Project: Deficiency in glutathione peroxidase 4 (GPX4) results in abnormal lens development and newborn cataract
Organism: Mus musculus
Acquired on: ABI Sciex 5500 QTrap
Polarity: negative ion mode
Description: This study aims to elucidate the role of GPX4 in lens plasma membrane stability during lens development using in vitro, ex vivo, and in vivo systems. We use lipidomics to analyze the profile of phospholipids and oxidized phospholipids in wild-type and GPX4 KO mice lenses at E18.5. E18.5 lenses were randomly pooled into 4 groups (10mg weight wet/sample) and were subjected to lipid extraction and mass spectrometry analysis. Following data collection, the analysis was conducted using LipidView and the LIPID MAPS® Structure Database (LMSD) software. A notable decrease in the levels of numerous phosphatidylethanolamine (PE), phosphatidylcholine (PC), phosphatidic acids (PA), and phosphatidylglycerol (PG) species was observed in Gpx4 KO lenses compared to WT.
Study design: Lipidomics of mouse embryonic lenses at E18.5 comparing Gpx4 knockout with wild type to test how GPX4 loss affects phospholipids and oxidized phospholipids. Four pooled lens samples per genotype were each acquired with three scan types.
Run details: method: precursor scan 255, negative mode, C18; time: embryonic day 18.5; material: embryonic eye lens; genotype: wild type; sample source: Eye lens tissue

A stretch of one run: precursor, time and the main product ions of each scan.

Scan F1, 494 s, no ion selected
- 302.7 [30]
- 323.1 [49]
- 359.1 [100]
- 368.0 [12]
- 399.3 [33]
- 406.5 [12]
- 412.6 [9]
- 418.8 [13]
- 427.2 [43]
- 437.2 [12]
- 443.8 [51]
- 448.8 [33]
- 468.7 [21]
- 507.6 [91]
- 540.0 [15]
- 585.4 [9]
- 681.4 [46]
- 710.0 [13]
- 718.0 [15]
- 744.6 [10]
- 778.7 [25]
- 805.5 [63]

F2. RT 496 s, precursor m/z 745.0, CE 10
- 337.0 [25]
- 345.0 [18]
- 361.0 [17]
- 366.9 [19]
- 381.0 [26]
- 389.0 [33]
- 397.0 [30]
- 415.0 [25]
- 458.9 [17]
- 461.0 [27]
- 482.9 [25]
- 489.0 [20]
- 496.9 [17]
- 517.0 [19]
- 520.9 [33]
- 524.9 [25]
- 557.0 [30]
- 560.9 [26]
- 579.0 [21]
- 580.9 [58]
- 604.9 [37]
- 640.9 [23]
- 644.8 [36]
- 661.0 [21]
- 664.9 [20]
- 684.9 [23]
- 704.8 [21]
- 744.9 [100]

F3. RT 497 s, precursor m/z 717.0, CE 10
- 299.0 [30]
- 329.0 [23]
- 393.1 [24]
- 396.9 [24]
- 400.9 [22]
- 429.0 [28]
- 433.1 [36]
- 434.9 [23]
- 444.9 [26]
- 448.9 [22]
- 450.9 [27]
- 452.9 [24]
- 455.0 [26]
- 466.9 [35]
- 473.0 [47]
- 476.9 [27]
- 482.0 [22]
- 552.9 [23]
- 556.8 [34]
- 570.9 [30]
- 576.9 [29]
- 592.9 [29]
- 612.9 [37]
- 637.0 [33]
- 656.9 [47]
- 676.9 [35]
- 696.9 [52]
- 716.8 [100]

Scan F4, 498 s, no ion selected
- 301.4 [42]
- 340.4 [8]
- 350.6 [10]
- 358.8 [33]
- 398.0 [10]
- 547.0 [20]
- 718.8 [27]
- 747.5 [25]
- 751.0 [22]
- 778.8 [27]
- 804.8 [100]

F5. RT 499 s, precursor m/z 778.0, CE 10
- 255.2 [66]
- 345.0 [18]
- 372.9 [15]
- 374.2 [13]
- 386.0 [22]
- 387.0 [18]
- 400.9 [17]
- 422.0 [15]
- 450.0 [15]
- 454.1 [21]
- 464.0 [15]
- 480.2 [43]
- 483.9 [15]
- 488.0 [25]
- 511.9 [17]
- 514.0 [23]
- 525.8 [26]
- 553.9 [24]
- 593.8 [16]
- 617.9 [26]
- 637.9 [18]
- 673.9 [18]
- 677.8 [22]
- 709.9 [19]
- 717.9 [25]
- 718.4 [100]
- 757.9 [19]
- 777.8 [50]

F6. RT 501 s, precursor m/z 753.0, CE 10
- 319.9 [22]
- 328.9 [16]
- 377.0 [19]
- 386.9 [16]
- 398.9 [20]
- 414.9 [21]
- 451.0 [23]
- 476.9 [21]
- 479.0 [25]
- 489.0 [28]
- 504.9 [22]
- 509.0 [37]
- 520.9 [28]
- 522.9 [19]
- 528.9 [49]
- 546.9 [18]
- 569.0 [25]
- 570.9 [20]
- 588.9 [29]
- 593.0 [31]
- 608.9 [25]
- 612.9 [41]
- 652.9 [24]
- 672.8 [32]
- 692.9 [17]
- 712.9 [41]
- 732.8 [41]
- 752.8 [100]

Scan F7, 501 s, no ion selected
- 301.6 [45]
- 319.4 [82]
- 322.6 [23]
- 339.2 [100]
- 405.7 [64]
- 420.8 [73]
- 427.5 [18]
- 469.5 [59]
- 495.5 [59]
- 500.5 [32]
- 514.7 [14]
- 519.5 [9]
- 532.5 [36]
- 600.0 [55]
- 624.5 [9]
- 778.4 [73]
- 805.0 [36]

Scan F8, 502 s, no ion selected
- 316.0 [23]
- 322.6 [17]
- 336.5 [31]
- 352.0 [31]
- 360.6 [100]
- 381.0 [46]
- 387.1 [23]
- 404.0 [49]
- 430.7 [16]
- 443.6 [9]
- 476.0 [17]
- 488.0 [13]
- 568.6 [9]
- 718.8 [10]
- 779.1 [40]
- 794.6 [9]
- 803.9 [13]
- 808.1 [39]

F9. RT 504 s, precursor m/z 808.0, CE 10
- 321.0 [29]
- 333.0 [19]
- 391.0 [20]
- 407.9 [19]
- 451.9 [25]
- 455.9 [29]
- 458.0 [22]
- 471.8 [20]
- 487.0 [31]
- 492.9 [21]
- 503.9 [43]
- 515.9 [22]
- 516.9 [23]
- 535.8 [21]
- 544.0 [20]
- 563.9 [22]
- 583.9 [25]
- 588.0 [20]
- 593.9 [29]
- 603.9 [23]
- 606.0 [25]
- 623.9 [27]
- 643.8 [19]
- 707.9 [31]
- 747.8 [20]
- 767.9 [57]
- 787.8 [46]
- 807.9 [100]

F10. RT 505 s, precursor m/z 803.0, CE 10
- 309.0 [22]
- 361.0 [19]
- 388.9 [53]
- 415.0 [28]
- 425.0 [29]
- 435.0 [31]
- 452.9 [39]
- 470.9 [23]
- 491.0 [35]
- 496.9 [30]
- 502.9 [20]
- 510.9 [36]
- 530.9 [31]
- 535.1 [31]
- 558.9 [23]
- 559.1 [24]
- 570.9 [22]
- 588.8 [19]
- 598.9 [31]
- 623.0 [30]
- 637.0 [24]
- 664.9 [39]
- 702.9 [23]
- 722.8 [28]
- 762.8 [29]
- 782.9 [27]
- 784.8 [25]
- 802.9 [100]

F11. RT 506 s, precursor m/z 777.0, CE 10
- 311.0 [38]
- 327.0 [29]
- 359.0 [52]
- 379.0 [25]
- 402.9 [30]
- 405.0 [24]
- 446.9 [29]
- 462.9 [49]
- 488.9 [76]
- 493.0 [40]
- 504.9 [33]
- 513.0 [37]
- 544.9 [39]
- 552.9 [78]
- 570.9 [32]
- 596.9 [39]
- 610.9 [36]
- 652.8 [25]
- 657.0 [29]
- 676.8 [32]
- 708.8 [31]
- 716.9 [30]
- 717.4 [25]
- 736.9 [68]
- 738.8 [25]
- 756.8 [43]
- 758.9 [67]
- 776.9 [100]

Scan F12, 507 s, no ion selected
- 304.0 [21]
- 318.5 [100]
- 342.9 [27]
- 351.2 [27]
- 358.7 [14]
- 380.0 [21]
- 390.6 [21]
- 398.7 [25]
- 427.6 [36]
- 444.1 [36]
- 489.0 [21]
- 532.3 [5]
- 704.0 [27]
- 717.5 [7]
- 792.3 [11]
- 806.0 [21]

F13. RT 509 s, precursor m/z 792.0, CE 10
- 369.0 [23]
- 390.0 [24]
- 409.9 [26]
- 413.9 [21]
- 415.0 [23]
- 434.9 [36]
- 436.3 [27]
- 464.0 [23]
- 474.9 [30]
- 482.0 [47]
- 491.9 [22]
- 504.0 [30]
- 507.9 [25]
- 515.0 [21]
- 520.0 [30]
- 527.8 [27]
- 547.9 [24]
- 567.9 [32]
- 587.9 [42]
- 593.9 [30]
- 607.9 [21]
- 643.9 [29]
- 647.9 [24]
- 691.9 [37]
- 731.8 [28]
- 751.8 [34]
- 771.8 [32]
- 791.9 [100]

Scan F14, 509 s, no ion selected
- 326.8 [36]
- 344.2 [16]
- 358.9 [18]
- 366.0 [30]
- 378.1 [80]
- 385.0 [20]
- 398.2 [14]
- 441.5 [32]
- 531.2 [8]
- 560.0 [48]
- 715.7 [100]
- 778.7 [32]
- 805.2 [10]
- 827.2 [8]

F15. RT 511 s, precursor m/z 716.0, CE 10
- 308.2 [44]
- 326.3 [44]
- 359.1 [43]
- 370.0 [29]
- 377.0 [30]
- 401.9 [30]
- 407.9 [48]
- 454.1 [19]
- 462.9 [29]
- 463.9 [25]
- 466.0 [23]
- 468.0 [22]
- 488.0 [23]
- 492.0 [20]
- 512.0 [65]
- 515.8 [20]
- 532.0 [38]
- 571.9 [35]
- 575.9 [42]
- 591.9 [100]
- 596.0 [35]
- 611.9 [30]
- 615.9 [22]
- 635.9 [53]
- 655.9 [42]
- 675.9 [47]
- 695.9 [48]
- 715.9 [84]

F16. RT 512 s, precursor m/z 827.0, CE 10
- 303.0 [42]
- 307.0 [50]
- 424.9 [49]
- 455.0 [36]
- 492.9 [31]
- 498.9 [48]
- 500.8 [41]
- 517.0 [64]
- 518.9 [74]
- 520.9 [44]
- 522.9 [48]
- 531.0 [33]
- 536.9 [34]
- 542.9 [40]
- 544.9 [35]
- 563.0 [58]
- 573.0 [53]
- 594.9 [37]
- 600.9 [48]
- 642.9 [59]
- 646.8 [33]
- 666.9 [31]
- 678.8 [33]
- 726.8 [42]
- 766.8 [76]
- 786.8 [57]
- 806.8 [74]
- 826.8 [100]

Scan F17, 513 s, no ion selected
- 312.8 [41]
- 320.8 [38]
- 324.6 [19]
- 340.3 [34]
- 358.8 [16]
- 378.8 [31]
- 386.3 [44]
- 390.0 [31]
- 418.8 [31]
- 437.2 [12]
- 446.8 [12]
- 506.0 [56]
- 531.7 [53]
- 685.8 [25]
- 769.8 [12]
- 778.9 [100]
- 794.0 [50]
- 805.4 [56]

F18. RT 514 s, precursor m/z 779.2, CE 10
- 255.2 [45]
- 361.0 [35]
- 423.0 [31]
- 446.9 [32]
- 480.3 [44]
- 491.1 [31]
- 495.0 [28]
- 527.0 [34]
- 528.9 [36]
- 530.9 [46]
- 532.8 [25]
- 534.9 [46]
- 538.8 [35]
- 550.9 [34]
- 554.9 [32]
- 572.9 [39]
- 575.0 [55]
- 578.9 [33]
- 594.9 [92]
- 614.9 [29]
- 638.9 [46]
- 643.1 [28]
- 678.8 [28]
- 698.9 [34]
- 718.8 [46]
- 719.4 [31]
- 758.8 [55]
- 778.8 [100]

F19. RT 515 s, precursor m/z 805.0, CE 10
- 329.0 [23]
- 345.2 [33]
- 351.0 [21]
- 407.0 [24]
- 413.0 [21]
- 437.0 [27]
- 444.9 [34]
- 452.9 [25]
- 471.0 [24]
- 492.9 [27]
- 500.9 [34]
- 514.9 [25]
- 530.9 [24]
- 532.9 [27]
- 543.0 [25]
- 560.9 [33]
- 580.9 [25]
- 600.9 [37]
- 604.8 [22]
- 620.9 [35]
- 664.9 [28]
- 700.9 [23]
- 724.9 [38]
- 744.8 [30]
- 745.0 [22]
- 745.4 [49]
- 784.8 [24]
- 804.8 [100]

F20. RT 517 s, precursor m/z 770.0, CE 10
- 303.9 [48]
- 305.0 [22]
- 379.1 [21]
- 403.1 [35]
- 404.0 [33]
- 405.9 [30]
- 413.0 [22]
- 433.0 [39]
- 450.0 [29]
- 450.8 [26]
- 466.9 [26]
- 476.9 [22]
- 482.9 [36]
- 495.8 [26]
- 497.1 [26]
- 525.9 [34]
- 548.5 [43]
- 551.9 [28]
- 563.9 [23]
- 585.8 [100]
- 589.8 [26]
- 605.9 [32]
- 609.9 [36]
- 689.9 [48]
- 709.8 [23]
- 729.9 [77]
- 749.9 [86]
- 769.9 [68]

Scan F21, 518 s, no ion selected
- 304.3 [5]
- 339.3 [11]
- 342.1 [21]
- 353.4 [19]
- 358.1 [62]
- 379.5 [94]
- 387.8 [19]
- 397.7 [22]
- 404.2 [8]
- 419.7 [17]
- 441.2 [6]
- 472.8 [24]
- 483.3 [11]
- 491.5 [6]
- 508.8 [11]
- 544.0 [14]
- 719.6 [10]
- 778.5 [100]
- 806.3 [57]

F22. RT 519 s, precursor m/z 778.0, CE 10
- 255.2 [63]
- 303.0 [24]
- 334.0 [81]
- 357.1 [20]
- 373.1 [32]
- 381.0 [29]
- 383.9 [31]
- 391.0 [24]
- 399.0 [20]
- 409.0 [27]
- 416.0 [20]
- 441.9 [24]
- 444.9 [42]
- 462.2 [36]
- 480.2 [36]
- 484.1 [20]
- 494.8 [31]
- 527.0 [37]
- 535.9 [22]
- 569.0 [36]
- 588.0 [27]
- 593.8 [41]
- 613.9 [51]
- 652.1 [27]
- 718.4 [100]
- 737.8 [32]
- 757.8 [27]
- 777.9 [75]

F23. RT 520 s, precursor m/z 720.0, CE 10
- 282.4 [28]
- 303.1 [33]
- 314.0 [34]
- 335.0 [28]
- 357.9 [43]
- 363.0 [45]
- 380.0 [48]
- 391.7 [34]
- 398.1 [57]
- 415.0 [28]
- 420.0 [52]
- 423.0 [36]
- 440.0 [34]
- 442.0 [36]
- 459.9 [38]
- 475.9 [38]
- 491.0 [48]
- 491.9 [33]
- 495.9 [36]
- 515.9 [74]
- 533.9 [59]
- 535.9 [31]
- 633.8 [33]
- 639.8 [43]
- 659.8 [40]
- 679.9 [36]
- 700.0 [29]
- 720.0 [100]

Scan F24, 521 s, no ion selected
- 323.8 [58]
- 338.5 [9]
- 354.5 [7]
- 358.9 [30]
- 362.0 [28]
- 378.7 [40]
- 401.1 [100]
- 405.0 [35]
- 419.2 [12]
- 465.2 [19]
- 469.5 [21]
- 474.8 [44]
- 488.1 [42]
- 530.0 [49]
- 554.2 [9]
- 631.7 [28]
- 673.1 [14]
- 779.2 [91]
- 805.7 [74]
- 864.5 [7]

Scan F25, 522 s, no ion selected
- 302.0 [29]
- 322.5 [33]
- 340.8 [76]
- 359.0 [45]
- 374.7 [19]
- 388.4 [24]
- 399.3 [36]
- 404.7 [69]
- 427.4 [12]
- 438.6 [43]
- 466.1 [26]
- 515.0 [21]
- 610.7 [26]
- 690.4 [14]
- 779.0 [100]
- 791.4 [24]
- 966.5 [10]

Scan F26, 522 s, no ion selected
- 301.6 [23]
- 314.7 [34]
- 318.6 [20]
- 335.3 [77]
- 340.1 [71]
- 358.7 [100]
- 369.4 [17]
- 400.2 [60]
- 406.2 [14]
- 411.0 [26]
- 422.3 [23]
- 428.8 [11]
- 473.0 [60]
- 487.0 [34]
- 513.0 [23]
- 526.4 [29]
- 533.0 [20]
- 549.0 [60]
- 719.9 [17]
- 778.7 [77]
- 808.6 [34]

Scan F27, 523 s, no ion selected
- 338.3 [28]
- 355.2 [34]
- 358.8 [41]
- 366.1 [62]
- 379.6 [31]
- 390.5 [28]
- 405.7 [21]
- 418.2 [52]
- 457.0 [31]
- 510.0 [72]
- 530.9 [21]
- 546.6 [17]
- 556.7 [100]
- 717.6 [34]
- 746.0 [34]
- 778.6 [66]
- 804.1 [100]

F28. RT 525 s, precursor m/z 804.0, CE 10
- 255.2 [37]
- 281.2 [35]
- 352.9 [16]
- 363.1 [12]
- 391.9 [12]
- 444.0 [15]
- 476.0 [26]
- 479.9 [17]
- 480.1 [15]
- 483.9 [12]
- 506.3 [24]
- 507.9 [16]
- 512.0 [12]
- 535.9 [18]
- 551.9 [26]
- 555.9 [27]
- 559.8 [17]
- 599.8 [14]
- 631.2 [15]
- 637.8 [14]
- 683.9 [16]
- 704.0 [15]
- 743.8 [20]
- 744.4 [100]
- 764.0 [28]
- 783.9 [34]
- 803.8 [38]
- 804.0 [18]

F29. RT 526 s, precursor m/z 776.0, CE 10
- 317.1 [13]
- 339.9 [12]
- 357.8 [11]
- 374.1 [17]
- 401.9 [15]
- 411.9 [17]
- 419.1 [13]
- 431.9 [12]
- 469.9 [17]
- 478.3 [11]
- 479.0 [13]
- 492.0 [13]
- 512.0 [13]
- 526.9 [14]
- 530.0 [39]
- 531.9 [20]
- 571.9 [19]
- 597.9 [19]
- 600.0 [23]
- 627.9 [12]
- 631.9 [22]
- 635.9 [25]
- 655.8 [12]
- 675.9 [15]
- 695.9 [17]
- 715.9 [32]
- 716.4 [36]
- 775.8 [100]

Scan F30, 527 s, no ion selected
- 302.9 [31]
- 314.3 [54]
- 322.5 [31]
- 340.7 [100]
- 358.9 [98]
- 364.0 [23]
- 379.1 [31]
- 404.8 [27]
- 418.7 [27]
- 423.5 [6]
- 427.1 [12]
- 438.7 [6]
- 552.8 [8]
- 690.6 [10]
- 715.0 [19]
- 745.4 [23]
- 778.7 [25]
- 805.0 [29]
- 843.1 [37]

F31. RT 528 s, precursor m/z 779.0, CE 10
- 341.0 [98]
- 367.0 [57]
- 371.0 [100]
- 383.0 [70]
- 417.0 [59]
- 450.9 [59]
- 462.9 [60]
- 466.9 [48]
- 470.0 [52]
- 494.9 [75]
- 499.0 [46]
- 526.9 [57]
- 554.9 [62]
- 574.8 [92]
- 575.1 [46]
- 594.8 [54]
- 609.0 [46]
- 614.8 [48]
- 618.9 [63]
- 638.9 [87]
- 658.9 [59]
- 698.8 [75]
- 718.9 [87]
- 719.4 [65]
- 738.8 [78]
- 758.9 [75]
- 778.8 [89]
- 779.1 [46]

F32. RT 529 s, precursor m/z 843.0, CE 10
- 303.0 [44]
- 342.9 [42]
- 390.9 [38]
- 395.0 [51]
- 423.2 [38]
- 439.1 [44]
- 451.0 [51]
- 453.0 [62]
- 472.9 [45]
- 482.9 [62]
- 488.9 [47]
- 490.1 [49]
- 502.9 [40]
- 515.0 [38]
- 524.9 [40]
- 526.8 [49]
- 556.9 [49]
- 578.9 [40]
- 590.9 [47]
- 594.9 [100]
- 618.8 [65]
- 638.9 [42]
- 662.9 [40]
- 676.9 [40]
- 722.9 [42]
- 762.9 [55]
- 822.9 [69]
- 842.9 [55]

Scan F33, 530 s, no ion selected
- 302.0 [29]
- 322.0 [38]
- 339.3 [95]
- 359.0 [100]
- 398.8 [10]
- 407.3 [90]
- 423.9 [19]
- 435.0 [50]
- 443.0 [43]
- 529.1 [38]
- 533.8 [19]
- 718.2 [55]
- 750.5 [14]
- 779.1 [48]
- 804.5 [14]
- 812.7 [14]
- 829.4 [14]

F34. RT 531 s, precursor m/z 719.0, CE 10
- 305.3 [29]
- 337.0 [23]
- 400.9 [22]
- 403.0 [24]
- 405.0 [37]
- 417.0 [28]
- 443.1 [40]
- 453.0 [42]
- 455.0 [24]
- 495.0 [28]
- 507.0 [31]
- 514.9 [34]
- 526.9 [22]
- 534.9 [40]
- 539.0 [25]
- 554.9 [36]
- 558.9 [32]
- 575.0 [45]
- 578.9 [24]
- 598.8 [24]
- 638.9 [31]
- 658.9 [26]
- 661.2 [22]
- 661.4 [22]
- 678.9 [44]
- 698.9 [38]
- 701.0 [21]
- 718.9 [100]

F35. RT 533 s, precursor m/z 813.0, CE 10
- 328.9 [45]
- 349.1 [22]
- 383.0 [24]
- 429.0 [21]
- 436.9 [23]
- 479.9 [20]
- 486.9 [32]
- 488.9 [30]
- 508.8 [22]
- 528.9 [30]
- 536.9 [30]
- 544.9 [20]
- 548.9 [40]
- 562.9 [42]
- 568.9 [33]
- 588.9 [26]
- 608.9 [40]
- 626.9 [20]
- 628.9 [34]
- 639.5 [27]
- 648.9 [20]
- 652.9 [44]
- 664.9 [37]
- 693.1 [24]
- 752.9 [39]
- 772.9 [36]
- 792.8 [30]
- 812.8 [100]

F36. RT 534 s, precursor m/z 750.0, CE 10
- 306.9 [40]
- 366.1 [18]
- 376.9 [18]
- 393.0 [19]
- 402.0 [25]
- 426.0 [23]
- 432.0 [19]
- 433.0 [21]
- 436.0 [20]
- 442.0 [19]
- 466.0 [21]
- 475.9 [21]
- 485.9 [23]
- 497.9 [49]
- 505.9 [19]
- 512.0 [24]
- 545.9 [23]
- 566.1 [22]
- 585.9 [27]
- 609.9 [23]
- 625.9 [45]
- 629.9 [20]
- 669.9 [30]
- 689.9 [28]
- 709.9 [31]
- 729.9 [55]
- 731.9 [28]
- 749.8 [100]

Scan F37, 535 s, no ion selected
- 314.0 [7]
- 321.0 [11]
- 341.1 [20]
- 358.8 [100]
- 378.8 [8]
- 386.6 [6]
- 398.7 [7]
- 403.5 [22]
- 436.4 [9]
- 449.4 [14]
- 463.2 [7]
- 512.5 [22]
- 531.8 [8]
- 551.3 [15]
- 718.3 [12]
- 778.9 [32]
- 805.4 [24]

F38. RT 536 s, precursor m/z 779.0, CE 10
- 300.9 [64]
- 321.0 [33]
- 359.1 [48]
- 383.0 [48]
- 391.0 [33]
- 399.0 [48]
- 413.1 [90]
- 418.9 [52]
- 420.0 [36]
- 435.0 [57]
- 437.0 [29]
- 442.0 [29]
- 446.9 [50]
- 456.9 [90]
- 474.9 [48]
- 485.0 [43]
- 494.9 [83]
- 534.9 [60]
- 574.8 [33]
- 575.0 [95]
- 606.9 [86]
- 634.9 [98]
- 658.9 [31]
- 699.0 [100]
- 719.4 [83]
- 758.8 [40]
- 760.9 [36]
- 778.9 [95]

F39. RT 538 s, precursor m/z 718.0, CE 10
- 255.2 [45]
- 299.0 [26]
- 331.0 [28]
- 359.0 [38]
- 366.1 [34]
- 367.9 [34]
- 379.0 [74]
- 382.0 [34]
- 390.0 [40]
- 401.0 [58]
- 440.9 [28]
- 443.0 [45]
- 460.0 [45]
- 466.1 [40]
- 474.0 [36]
- 486.0 [28]
- 493.9 [43]
- 532.0 [26]
- 533.9 [30]
- 568.0 [34]
- 573.9 [26]
- 597.8 [75]
- 617.9 [42]
- 638.0 [42]
- 653.9 [32]
- 657.9 [49]
- 677.9 [30]
- 718.0 [100]

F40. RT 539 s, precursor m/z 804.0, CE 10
- 255.2 [22]
- 281.3 [38]
- 340.9 [12]
- 384.9 [15]
- 440.0 [12]
- 443.9 [22]
- 467.0 [10]
- 480.2 [21]
- 495.9 [12]
- 499.9 [15]
- 500.9 [8]
- 508.9 [10]
- 511.9 [8]
- 520.0 [13]
- 555.9 [15]
- 557.8 [8]
- 560.0 [12]
- 579.8 [17]
- 582.1 [8]
- 598.0 [10]
- 639.8 [8]
- 661.9 [8]
- 703.9 [29]
- 744.4 [100]
- 763.8 [10]
- 764.0 [17]
- 784.0 [41]
- 803.8 [16]

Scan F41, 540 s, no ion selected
- 302.1 [27]
- 323.2 [85]
- 341.1 [100]
- 358.9 [42]
- 366.9 [33]
- 383.0 [25]
- 398.0 [8]
- 403.2 [33]
- 418.8 [15]
- 528.4 [56]
- 562.2 [17]
- 589.0 [8]
- 592.0 [17]
- 596.8 [8]
- 600.5 [6]
- 716.8 [12]
- 719.8 [25]
- 769.0 [19]
- 778.9 [90]
- 804.7 [56]

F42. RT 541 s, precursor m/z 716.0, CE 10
- 350.0 [17]
- 356.2 [17]
- 362.9 [30]
- 369.1 [17]
- 370.9 [13]
- 379.0 [14]
- 398.9 [28]
- 423.9 [20]
- 433.9 [17]
- 451.9 [21]
- 469.9 [15]
- 491.9 [36]
- 511.9 [29]
- 523.8 [15]
- 527.9 [15]
- 534.2 [17]
- 548.0 [14]
- 552.0 [14]
- 571.9 [15]
- 575.9 [20]
- 595.9 [28]
- 615.8 [28]
- 635.8 [27]
- 655.8 [18]
- 675.9 [37]
- 695.9 [37]
- 715.9 [100]
- 716.2 [76]

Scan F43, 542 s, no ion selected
- 302.8 [24]
- 314.3 [6]
- 319.3 [12]
- 323.0 [40]
- 358.5 [50]
- 378.0 [36]
- 400.5 [4]
- 410.8 [16]
- 426.9 [28]
- 443.5 [8]
- 466.0 [54]
- 519.0 [24]
- 563.0 [30]
- 581.6 [10]
- 597.3 [46]
- 717.6 [10]
- 745.0 [30]
- 770.6 [12]
- 779.1 [100]
- 791.5 [4]
- 804.2 [10]
- 808.5 [4]

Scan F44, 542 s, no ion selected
- 302.3 [30]
- 319.2 [26]
- 334.3 [25]
- 343.2 [100]
- 356.0 [7]
- 378.6 [30]
- 398.8 [25]
- 418.8 [16]
- 718.8 [16]
- 746.0 [54]
- 779.1 [51]
- 805.5 [25]
- 883.6 [8]
- 969.2 [25]

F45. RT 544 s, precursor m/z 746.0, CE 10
- 323.0 [15]
- 340.9 [16]
- 352.9 [23]
- 355.9 [14]
- 370.0 [18]
- 371.9 [17]
- 377.0 [18]
- 387.0 [15]
- 402.9 [49]
- 418.0 [19]
- 428.9 [16]
- 451.9 [15]
- 457.9 [18]
- 506.0 [23]
- 521.9 [22]
- 532.0 [16]
- 556.0 [36]
- 558.1 [21]
- 597.9 [16]
- 605.9 [19]
- 621.9 [21]
- 623.9 [21]
- 641.9 [23]
- 645.9 [19]
- 705.9 [16]
- 707.8 [15]
- 725.9 [47]
- 745.9 [100]

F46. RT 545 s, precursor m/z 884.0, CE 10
- 305.0 [21]
- 340.9 [38]
- 353.0 [18]
- 370.9 [21]
- 389.9 [36]
- 417.8 [25]
- 420.1 [26]
- 421.0 [20]
- 466.9 [36]
- 477.0 [18]
- 482.9 [18]
- 498.9 [27]
- 504.1 [25]
- 507.9 [45]
- 523.9 [24]
- 547.0 [38]
- 565.9 [18]
- 580.0 [24]
- 605.0 [33]
- 618.9 [25]
- 677.8 [20]
- 679.9 [21]
- 699.9 [41]
- 743.9 [38]
- 823.8 [100]
- 843.9 [27]
- 863.8 [27]
- 883.9 [99]

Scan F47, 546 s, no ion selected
- 314.3 [15]
- 322.2 [32]
- 334.8 [30]
- 340.0 [7]
- 347.6 [12]
- 359.0 [48]
- 379.1 [100]
- 387.1 [20]
- 393.8 [5]
- 427.7 [6]
- 516.0 [15]
- 552.8 [23]
- 593.2 [10]
- 745.4 [22]
- 752.9 [7]
- 778.5 [45]
- 793.0 [22]

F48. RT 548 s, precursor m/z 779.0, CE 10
- 255.2 [42]
- 350.9 [20]
- 365.0 [23]
- 444.9 [18]
- 461.0 [23]
- 481.3 [21]
- 494.9 [32]
- 512.9 [24]
- 514.9 [36]
- 529.0 [20]
- 530.9 [33]
- 535.0 [25]
- 554.9 [39]
- 574.9 [26]
- 576.9 [29]
- 594.8 [26]
- 598.8 [29]
- 614.9 [19]
- 618.9 [26]
- 638.8 [38]
- 659.1 [44]
- 678.9 [25]
- 698.9 [33]
- 714.8 [26]
- 718.9 [32]
- 738.9 [27]
- 758.9 [62]
- 778.9 [100]

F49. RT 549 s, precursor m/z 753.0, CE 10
- 303.0 [29]
- 305.0 [32]
- 377.0 [30]
- 391.0 [22]
- 416.9 [25]
- 422.9 [22]
- 438.9 [25]
- 440.9 [31]
- 465.0 [32]
- 466.9 [24]
- 488.9 [30]
- 498.9 [30]
- 504.9 [54]
- 508.9 [21]
- 513.0 [25]
- 528.9 [35]
- 548.9 [44]
- 568.8 [27]
- 586.9 [23]
- 588.9 [45]
- 592.9 [31]
- 632.9 [65]
- 652.9 [34]
- 672.9 [31]
- 692.8 [27]
- 712.8 [25]
- 732.8 [53]
- 752.9 [100]

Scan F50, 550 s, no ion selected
- 302.7 [19]
- 320.8 [11]
- 339.5 [7]
- 342.9 [11]
- 358.9 [100]
- 369.1 [16]
- 387.9 [15]
- 404.9 [15]
- 418.5 [18]
- 428.5 [4]
- 470.8 [7]
- 500.6 [21]
- 544.6 [8]
- 718.4 [7]
- 766.6 [16]
- 778.2 [53]
- 808.0 [16]
- 910.4 [14]

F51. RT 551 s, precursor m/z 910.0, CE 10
- 142.9 [43]
- 171.0 [36]
- 317.1 [62]
- 325.0 [36]
- 361.1 [43]
- 403.0 [71]
- 440.0 [79]
- 469.0 [52]
- 472.1 [50]
- 475.9 [64]
- 481.8 [50]
- 489.0 [57]
- 508.1 [50]
- 571.9 [50]
- 599.9 [43]
- 615.0 [81]
- 633.8 [43]
- 646.0 [79]
- 653.8 [40]
- 665.9 [71]
- 725.9 [62]
- 728.9 [100]
- 767.8 [71]
- 830.0 [60]
- 849.8 [43]
- 889.8 [86]
- 892.0 [38]
- 909.9 [71]
